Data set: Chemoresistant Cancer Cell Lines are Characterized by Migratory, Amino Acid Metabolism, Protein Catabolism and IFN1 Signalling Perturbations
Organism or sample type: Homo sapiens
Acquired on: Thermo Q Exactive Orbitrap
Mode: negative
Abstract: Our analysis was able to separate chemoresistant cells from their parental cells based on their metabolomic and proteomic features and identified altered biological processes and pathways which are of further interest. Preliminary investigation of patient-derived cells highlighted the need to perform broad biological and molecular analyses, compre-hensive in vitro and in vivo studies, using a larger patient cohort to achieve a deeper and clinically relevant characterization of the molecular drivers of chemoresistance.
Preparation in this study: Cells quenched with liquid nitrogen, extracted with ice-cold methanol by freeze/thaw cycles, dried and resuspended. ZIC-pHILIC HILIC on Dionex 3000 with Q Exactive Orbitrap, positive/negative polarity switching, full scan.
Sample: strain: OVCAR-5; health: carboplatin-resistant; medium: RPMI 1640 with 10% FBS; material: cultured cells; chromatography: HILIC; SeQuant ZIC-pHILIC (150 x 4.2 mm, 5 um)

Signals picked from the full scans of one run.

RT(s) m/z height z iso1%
1623 196.853 3.8e5 - -
1623 194.855 3.3e5 - -
1623 98.024 3.2e5 - -
1624 392.697 1.9e6 - -
1624 394.695 1.5e6 1 6
1624 252.924 1.3e6 - -
1624 390.699 8.8e5 - -
1624 348.911 8.0e5 1 21
1624 483.628 7.6e5 - -
1624 336.898 7.4e5 1 23
1624 481.630 7.4e5 - -
1624 185.154 6.7e5 1 13
1624 234.913 6.2e5 - -
1624 258.921 5.1e5 - -
1624 109.040 4.8e5 - -
1624 198.954 4.4e5 - -
1624 121.029 4.1e5 - -
1624 136.051 4.0e5 - -
1624 485.626 3.7e5 - -
1624 479.632 3.2e5 - -
1624 104.928 3.1e5 - -
1624 270.934 2.9e5 - -
1624 96.984 2.9e5 - -
1624 572.560 2.5e5 - -
1625 174.947 2.7e6 - -
1625 95.980 1.8e6 - -
1625 328.924 1.7e6 1 16
1625 130.931 1.6e6 - -
1625 406.901 1.6e6 1 19
1625 96.977 1.2e6 - -
1625 276.931 8.0e5 - -
1625 155.997 4.2e5 - -
1625 356.897 3.9e5 - -
1625 255.196 3.0e5 - -
1625 148.918 2.7e5 - -
1625 94.974 2.4e5 - -
1626 191.019 2.0e6 1 8
1626 250.947 1.8e6 - -
1626 408.891 8.0e5 1 17
1626 132.929 6.9e5 - -
